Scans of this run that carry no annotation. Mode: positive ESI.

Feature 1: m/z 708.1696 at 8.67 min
184.074:100 708.169:28 185.076:13 357.069:6 361.031:5 125.000:5 186.076:5 286.011:4 223.064:4 302.068:4 164.008:3 225.043:3 301.061:3 299.062:3 551.341:3 288.009:2 241.090:2 360.034:2 356.065:2 359.031:2 300.061:2 362.019:2

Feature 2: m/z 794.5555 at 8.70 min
184.072:100 495.400:49 185.081:25 142.029:20 311.217:20 269.175:17 395.318:16 618.414:14 497.394:12 97.105:11 189.114:11 109.106:10 421.270:10 496.400:10 605.557:10 227.126:10 604.540:9 409.324:9 229.143:9 213.111:8 511.394:8 512.406:8

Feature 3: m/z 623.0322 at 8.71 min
540.005:100 623.034:91 477.990:42 558.016:36 393.970:25 475.993:24 455.987:22 413.977:16 541.009:13 415.973:12 331.952:12 351.958:8 289.941:8 457.983:6 291.939:6 478.989:5 287.948:5 333.949:5 353.955:5 290.926:5 373.962:5 559.019:4

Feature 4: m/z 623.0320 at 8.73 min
540.005:100 623.032:93 477.989:42 558.017:34 393.969:27 475.995:23 455.987:22 413.977:17 415.972:14 331.954:12 541.010:11 351.958:8 457.983:7 289.944:7 353.953:6 287.948:5 290.927:5 352.944:5 269.936:4 329.959:4 204.976:4 333.949:4

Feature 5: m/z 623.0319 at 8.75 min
540.006:100 623.032:93 477.989:41 558.017:31 393.970:25 475.992:24 455.985:22 413.978:14 415.971:13 331.953:12 541.007:11 351.961:10 289.944:7 457.982:7 373.965:6 353.955:6 395.965:5 269.937:5 291.941:5 125.992:5 333.949:5 478.988:4

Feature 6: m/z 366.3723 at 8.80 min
284.293:100 184.073:54 208.205:39 125.000:20 366.377:19 285.293:14 209.210:14 206.191:10 124.987:7 125.099:7 200.203:7 144.134:6 364.063:6 239.017:5

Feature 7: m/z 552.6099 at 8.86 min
552.605:100 296.332:64 550.622:52 297.332:24 267.267:22 282.279:18 355.068:15 225.047:13 282.313:8 242.295:7 301.322:7 534.595:7 253.141:6 268.268:6 298.346:6 535.599:5 270.317:5 135.121:5 285.335:5 338.379:4 109.103:4 297.254:4

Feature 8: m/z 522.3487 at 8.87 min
520.571:100 184.072:90 268.298:89 296.332:70 365.164:57 253.035:44 283.323:43 310.104:42 394.458:41 366.167:41 347.192:39 506.569:37 344.971:35 447.340:35 227.130:34 321.159:32 270.313:31 153.019:30

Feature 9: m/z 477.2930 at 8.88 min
253.042:100 309.101:56 147.118:17 254.053:14 365.165:13 177.012:11 167.070:9 271.971:9 307.109:8 221.150:8 284.330:7 179.101:7 327.141:7 165.091:6 294.069:6 307.143:6 137.064:6 327.109:6 366.168:6 421.250:6 133.103:6 369.352:6

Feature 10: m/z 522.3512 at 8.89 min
268.298:100 270.314:77 520.586:75 296.332:56 190.902:35 135.119:30 184.070:30 269.315:29 301.325:23 190.883:23 318.936:23 129.054:21 306.092:21 328.363:21 127.079:20 519.403:20 340.752:20 157.062:19 189.027:19 199.060:18 206.151:18 223.071:18

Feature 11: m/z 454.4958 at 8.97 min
300.328:100 301.330:34 452.520:22 187.038:9 284.328:7 282.317:7 226.889:6 124.090:5 299.303:5 239.021:4 177.106:4 144.079:4 326.824:4 344.817:4 296.803:4 414.973:4 155.160:4 283.334:4 328.356:4

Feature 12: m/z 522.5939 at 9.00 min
522.593:100 268.302:17 520.580:13 296.332:9 282.311:6 254.283:6 297.328:5 270.315:4 506.548:4 184.070:4 133.091:4 225.044:4 256.301:3 237.055:3 347.110:3 338.383:3 235.133:3 397.132:3 147.085:3 223.073:3 354.390:3 270.284:3

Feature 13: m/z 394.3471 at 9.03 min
394.345:100 134.101:23 149.024:8 150.113:5 215.050:5 289.853:5 258.082:4 187.146:4 135.105:4 137.058:4 228.019:4 229.202:4 167.041:4 337.083:4

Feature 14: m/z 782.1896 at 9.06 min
184.074:100 782.189:66 357.068:13 355.067:12 356.068:12 299.060:11 358.071:11 301.059:10 223.061:10 225.058:9 361.025:8 185.079:6 359.027:5 359.065:5 167.059:5 300.064:5 373.092:5 431.087:4 360.026:4 362.026:3 285.011:3 374.087:3

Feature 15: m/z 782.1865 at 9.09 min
184.074:100 782.194:12 185.078:4 601.514:3 225.063:3 357.068:3 361.027:2 164.010:2 142.022:2 283.056:2 357.165:2 223.069:2 355.074:2 146.985:2 300.060:2 482.428:2 299.045:2 467.373:2 301.059:1 100.115:1 169.033:1 363.032:1

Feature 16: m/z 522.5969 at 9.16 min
522.596:100 268.301:19 296.331:17 270.317:10 328.363:8 520.575:8 184.076:7 225.044:6 357.399:5 333.160:5 269.301:5 297.330:4 181.869:4 200.113:4 371.419:4 273.288:4 227.027:4 109.105:4 506.538:4 180.117:4 455.335:4 167.056:3

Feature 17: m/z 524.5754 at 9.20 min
522.599:100 524.581:39 268.298:34 296.335:25 352.392:13 270.318:9 297.336:7 521.584:7 506.563:7 328.357:6 282.073:6 300.324:6 269.306:5 282.314:5 256.301:5 356.386:5 170.197:5 272.290:5 313.107:5 147.079:5 179.107:5 358.162:4

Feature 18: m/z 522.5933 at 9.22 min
522.595:100 270.311:27 268.300:26 269.302:14 520.589:12 296.337:11 328.358:9 256.296:8 188.909:8 190.905:7 300.323:7 356.406:7 417.994:7 273.106:6 129.995:6 356.378:6 284.334:6 150.071:6 129.072:6 299.168:5 506.550:5 301.094:5

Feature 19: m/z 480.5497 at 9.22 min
480.547:100 328.357:25 356.391:12 228.264:6 310.349:5 251.037:5 368.782:4 278.093:4 284.316:4 157.098:4 237.074:4 140.078:4 168.071:4 333.200:4 147.119:4 158.078:3 233.197:3 307.264:3

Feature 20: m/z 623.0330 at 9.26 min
540.006:100 623.033:84 477.989:37 558.016:35 393.970:23 475.993:23 455.986:21 415.971:17 413.977:15 331.953:13 541.007:12 351.959:12 457.984:8 287.946:5 333.948:5 289.943:5 478.988:5 352.946:5 353.957:5 269.936:4 329.958:4 290.927:4

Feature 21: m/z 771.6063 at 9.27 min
184.073:100 771.606:34 195.101:11 341.300:8 629.533:7 627.534:6 599.506:5 342.308:5 577.515:4 164.008:4 469.376:3 111.119:3 195.004:3 185.082:3 515.375:3 516.380:3 409.002:3 125.011:3 628.550:3 630.555:3 119.095:2 133.103:2

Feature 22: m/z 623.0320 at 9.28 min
540.006:100 623.031:83 477.989:40 558.016:35 475.991:26 393.971:25 455.988:23 413.976:16 541.008:13 331.952:12 351.959:12 415.970:11 289.945:8 329.958:6 457.985:6 395.968:6 478.985:5 353.956:5 352.941:5 373.965:5 269.935:5 291.938:4

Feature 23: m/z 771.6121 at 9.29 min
184.074:100 771.618:37 489.360:10 515.381:10 577.515:9 185.080:8 627.526:6 196.104:6 629.558:5 120.967:5 628.536:4 490.362:4 516.372:4 119.093:3 149.130:3 109.106:3 173.120:3 132.108:3 770.107:3 727.365:3 383.165:3 249.259:3

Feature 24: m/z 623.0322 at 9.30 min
540.005:100 623.031:91 477.988:42 558.015:35 475.993:26 455.988:25 393.969:25 413.977:18 415.973:17 351.958:14 331.955:12 541.010:11 329.957:7 333.949:6 457.980:6 289.946:6 478.986:6 353.953:5 287.947:5 269.938:5 290.927:5 373.964:5

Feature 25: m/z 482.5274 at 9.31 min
480.550:100 328.359:77 329.361:25 356.382:15 328.320:9 310.340:8 312.374:7 256.302:7 198.225:6 165.084:6 163.154:6 253.108:6 441.095:5 271.052:5 165.130:5

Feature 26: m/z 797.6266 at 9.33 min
797.623:100 195.101:31 515.366:25 184.075:15 146.981:12 795.548:11 516.372:11 493.385:10 467.382:9 185.083:7 167.081:7 163.149:7 375.145:7 437.264:7 604.545:7 339.248:6 110.108:6 189.015:6 293.143:6 188.911:6 611.501:6 237.114:6

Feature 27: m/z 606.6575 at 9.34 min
606.658:100 323.339:11 225.042:8 299.066:8 296.331:8 154.098:8 300.060:8 191.063:6 604.671:6 268.271:6 267.274:5 162.998:5 297.332:5 298.299:5 340.391:5 240.101:5 265.248:5 324.361:5 177.126:4 310.310:4 510.478:4 382.304:4

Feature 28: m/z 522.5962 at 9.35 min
522.595:100 296.334:23 268.298:19 328.359:11 520.578:11 270.322:10 239.237:7 520.476:5 284.283:5 353.371:4 167.053:4 181.112:4 507.560:4 269.308:4 338.367:4 506.565:4 272.304:4 310.356:3 356.381:3 178.121:3 385.014:3

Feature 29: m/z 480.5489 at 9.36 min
480.548:100 328.358:66 356.387:13 310.348:11 329.363:10 357.013:7 328.267:7 164.081:6 219.059:6 357.398:6 196.018:5 97.103:5 339.183:5

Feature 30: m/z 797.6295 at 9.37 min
797.633:100 195.100:31 515.373:19 184.078:14 495.400:11 493.383:8 603.518:7 516.376:7 491.434:7 494.404:6 338.397:6 625.523:6 265.252:6 700.616:5 255.166:5 109.104:5 205.126:5 209.135:5 285.004:5 149.132:5 151.152:5 184.889:4

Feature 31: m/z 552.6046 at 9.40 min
552.604:100 550.625:94 296.333:67 297.336:16 267.266:16 534.590:15 550.528:11 300.324:9 268.304:8 282.310:7 298.333:7 340.364:6 268.278:6 348.266:5 535.442:5 254.284:5 285.328:5 354.368:4 197.191:4 109.105:4 281.296:4 95.080:4

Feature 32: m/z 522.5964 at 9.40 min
522.594:100 268.297:24 296.329:11 520.578:9 158.969:7 267.268:6 270.316:6 297.327:5 285.333:5 105.070:5 270.288:5 155.143:5 188.160:4 285.111:4 329.359:4 356.385:4 520.543:4 300.329:4

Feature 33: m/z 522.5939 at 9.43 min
522.595:100 296.333:38 268.302:34 520.578:22 300.327:14 270.315:12 328.361:8 95.089:7 252.231:6 239.230:6 297.332:6 324.365:6 329.363:6 161.139:6 298.360:6 301.319:6 379.319:5 284.344:5 314.384:5 356.356:5 433.322:5 192.102:5

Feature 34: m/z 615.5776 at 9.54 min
615.577:100 124.092:7 225.041:6 201.090:4 203.115:4 311.285:4 548.316:4 347.193:4 462.074:4 491.435:3 543.384:3 553.387:3 235.070:3 371.134:3

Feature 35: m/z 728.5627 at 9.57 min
184.075:100 337.271:88 339.288:26 225.043:13 685.439:12 589.518:12 686.430:11 133.101:10 121.098:9 147.121:7 265.264:7 338.275:7 146.981:7 155.008:6 95.091:6 350.201:6 306.290:6 175.145:6 263.236:6 313.219:6 561.546:5 587.543:5

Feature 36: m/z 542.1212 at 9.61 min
542.121:100 538.617:32 539.620:31 302.063:22 301.322:14 300.322:12 540.539:12 256.258:10 284.304:9 311.303:8 283.266:7 227.045:7 302.345:7 370.373:7 539.343:7 312.161:7 197.076:7 150.044:6 301.058:6 299.070:6 173.084:6 283.321:6

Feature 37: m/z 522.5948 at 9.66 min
522.595:100 268.296:33 296.335:14 284.329:7 179.072:6 184.885:6 299.062:6 194.086:5 520.554:5 354.373:5 161.017:5 273.290:5 344.213:5 287.133:4 311.347:4 124.092:4 212.233:4 295.013:4 324.384:4 272.294:4 300.066:4 302.180:4

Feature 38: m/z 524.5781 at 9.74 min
522.591:100 524.575:76 268.302:40 328.352:24 296.332:15 506.580:14 370.407:13 486.994:9 270.311:8 331.964:8 272.294:7 212.236:7 371.396:7 267.267:7 326.379:7 356.396:7 329.337:7 223.166:7 282.311:7 359.061:7 132.996:6 284.301:6

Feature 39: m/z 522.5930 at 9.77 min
522.594:100 356.388:28 296.331:20 268.301:19 520.572:16 328.354:15 300.322:11 212.238:11 270.318:10 338.374:10 272.309:10 237.030:9 97.107:9 329.359:8 282.322:7 507.575:7 269.309:7 352.394:7 139.037:7 226.046:6 296.273:6 209.082:6

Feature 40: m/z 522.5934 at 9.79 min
522.595:100 268.300:32 328.355:17 296.324:13 520.582:11 506.555:8 297.328:8 235.137:6 179.179:6 373.159:6 310.337:6 177.138:6 259.015:6 267.272:6 111.119:5 132.991:5 188.030:5 300.333:5 123.103:5 239.003:5 356.397:5 198.227:4

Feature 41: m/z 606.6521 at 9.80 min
606.654:100 310.309:9 323.308:9 267.269:8 284.322:8 107.967:7 267.117:7 296.327:6 268.270:6 569.372:6 107.089:5 326.379:5 381.284:5 252.233:5 309.332:5 333.263:5 590.707:5 588.671:4 480.400:4 377.977:4

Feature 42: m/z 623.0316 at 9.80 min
540.005:100 623.032:95 477.989:43 558.018:30 475.992:25 393.971:24 455.988:22 413.976:18 415.969:13 331.951:13 351.958:12 541.011:12 289.943:8 457.979:8 333.946:8 329.957:7 125.994:7 269.938:6 373.960:6 287.946:6 353.954:5 291.935:5

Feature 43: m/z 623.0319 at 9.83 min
540.006:100 623.035:70 477.988:43 558.014:35 393.969:27 475.990:24 455.988:24 413.977:21 415.974:17 331.953:14 541.010:12 351.958:10 289.941:9 125.993:8 287.950:7 457.982:7 353.952:7 291.938:6 620.696:5 559.014:5 371.967:5 274.934:5

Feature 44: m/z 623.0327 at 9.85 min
540.006:100 623.033:96 477.988:49 393.969:38 558.016:35 455.986:31 475.992:27 331.953:23 413.979:19 415.970:16 541.015:15 353.953:13 289.942:11 351.958:10 373.961:8 291.942:8 287.942:7 478.986:7 267.939:6 349.958:6 282.275:6 391.977:6

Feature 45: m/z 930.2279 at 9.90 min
930.232:100 357.067:43 355.069:40 356.069:34 359.028:29 299.065:24 361.023:19 431.087:19 301.060:19 223.064:17 372.101:16 360.027:16 285.006:15 371.103:15 300.062:13 225.060:12 373.090:12 429.085:10 374.092:9 430.085:9 358.069:9 375.079:9

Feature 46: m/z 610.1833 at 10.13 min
355.068:100 239.095:85 299.061:68 285.010:66 167.056:59 418.994:38 356.068:37 303.020:23 357.066:21 240.095:20 300.062:17 286.010:15 344.975:14 373.081:11 281.052:11 266.998:11 149.045:10 287.004:10 301.059:9 419.993:9 225.045:9 241.095:9

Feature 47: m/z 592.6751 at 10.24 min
592.673:100 590.658:5 340.401:3 284.340:1 310.310:1 226.966:1 272.296:1 341.398:1 246.104:1 354.379:1 282.273:1 289.123:1 336.121:1 191.028:1 271.121:1 590.548:1 256.299:1 309.311:1 234.225:1 327.341:1 458.280:1 219.021:1

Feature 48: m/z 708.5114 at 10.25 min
495.266:100 551.328:99 607.389:78 663.455:38 552.331:35 608.398:30 496.269:23 664.457:23 439.202:21 553.337:10 440.207:9 609.397:8 497.271:7 665.467:5 607.313:3 363.170:2 307.113:2 383.149:2 495.170:1 184.074:1 610.379:1

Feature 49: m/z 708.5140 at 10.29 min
551.329:100 495.267:89 607.392:84 663.456:41 552.334:38 608.396:29 496.270:28 664.460:19 439.202:17 609.403:7 553.338:6 665.459:5 440.205:5 497.276:4 383.142:2 610.404:1

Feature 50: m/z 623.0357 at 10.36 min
540.005:100 623.035:61 477.988:33 558.014:29 475.994:16 393.968:15 455.983:13 541.012:12 415.970:12 245.937:11 289.944:10 620.700:9 351.952:9 186.964:9 287.941:8 300.287:8 621.422:8 269.936:8 413.978:8 331.950:7 373.957:7 282.272:7

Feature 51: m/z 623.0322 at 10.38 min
540.006:100 623.035:76 477.988:30 475.992:28 558.018:24 455.988:17 620.703:17 541.011:16 331.956:15 415.967:13 287.950:12 290.922:12 125.996:12 245.932:11 333.949:11 393.967:11 559.018:10 413.982:10 204.972:9 212.919:9 289.945:9 476.998:8

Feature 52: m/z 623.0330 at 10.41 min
540.005:100 623.036:82 477.992:39 475.989:30 393.963:25 558.025:22 351.957:16 620.710:14 413.973:12 282.280:11 300.288:10 455.989:10 292.938:9 620.645:9 621.403:9 289.947:8 391.972:8 331.954:8 287.945:7 457.982:7 434.962:7 478.992:7

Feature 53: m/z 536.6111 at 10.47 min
536.611:100 282.277:15 300.324:5 283.281:4 299.304:3 284.332:3 534.597:3 281.293:2 285.334:1

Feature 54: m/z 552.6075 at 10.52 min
550.626:100 296.330:77 552.604:71 284.333:21 550.536:12 297.333:11 356.392:11 300.332:10 267.277:9 176.066:9 268.271:9 296.284:8 535.603:7 294.316:7 283.339:6 356.046:6 353.405:6 213.009:6 231.101:6 534.599:6 254.280:5 175.009:5

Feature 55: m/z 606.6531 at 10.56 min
606.656:100 267.269:16 338.384:11 370.375:10 299.080:8 418.993:8 323.324:7 281.291:6 296.337:6 590.656:6 320.238:6 270.316:6 239.099:6 284.303:6 318.245:5 327.333:5 428.996:5 197.067:5

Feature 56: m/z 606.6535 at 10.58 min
606.661:100 267.265:19 323.327:19 281.138:8 115.967:8 468.990:8 184.982:7 296.329:7 590.660:7 229.076:7 235.146:7 299.019:7 531.250:7 589.762:7 195.096:6 353.350:6 276.239:6 265.117:6 603.476:6 163.001:6 144.137:6 284.284:6

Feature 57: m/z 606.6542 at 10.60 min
606.651:100 267.263:12 356.389:8 297.341:5 339.132:4 151.099:4 195.032:4 264.045:4 461.005:4 320.049:4 537.333:4 132.992:4 239.094:4 350.230:4 397.381:4 323.281:4 336.361:4 205.018:4 339.195:4

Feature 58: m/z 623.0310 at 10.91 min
623.030:100 540.006:91 477.983:60 393.969:43 558.017:36 620.705:34 475.998:26 287.946:23 300.293:19 455.982:19 416.961:14 413.983:13 621.412:13 351.954:13 349.956:11 541.006:10 333.945:10 289.939:9 329.953:9 282.276:9 125.135:9 247.940:9

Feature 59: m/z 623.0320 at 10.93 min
540.007:100 623.030:74 477.988:35 475.987:33 558.011:31 300.289:23 393.973:23 620.698:23 415.963:15 604.632:12 413.983:12 541.016:12 496.006:11 621.419:10 331.953:10 248.969:10 455.989:9 267.940:8 354.949:8 340.343:8 368.400:8 246.918:7

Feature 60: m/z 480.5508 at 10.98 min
480.546:100 356.388:47 282.321:16 256.305:9 300.325:9 312.352:8 283.322:7 135.110:7 328.354:7 184.886:6 189.068:6 195.060:6 309.089:6 344.229:6 210.050:6 279.230:5 228.252:5 139.079:5 293.188:5

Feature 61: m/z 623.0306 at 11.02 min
540.006:100 623.038:72 477.990:32 620.699:29 331.951:27 455.985:27 558.009:26 393.976:22 282.273:21 300.290:21 415.968:18 621.411:16 476.002:15 541.007:15 373.960:15 413.953:13 353.959:13 477.955:12 354.940:12 352.946:12 394.979:12 289.946:11

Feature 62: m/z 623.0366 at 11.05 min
623.034:100 540.002:94 477.986:49 620.704:32 475.994:32 413.980:27 558.030:26 282.278:21 393.965:21 351.960:21 455.986:19 621.403:18 373.965:17 415.981:16 414.969:16 289.941:15 541.013:14 395.950:14 352.940:14 287.945:13 123.998:12 357.394:12

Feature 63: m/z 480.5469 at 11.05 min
480.548:100 282.314:13 356.397:13 300.325:11 277.058:6 309.131:6 357.386:6 256.299:6 312.358:6 339.348:6 151.082:5 329.173:5 245.948:5 333.167:4

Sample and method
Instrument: maXis
Run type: blank
Title: Trachymyrmex septentrionalis fungus garden - time-course colonization with JKS1884
Accession: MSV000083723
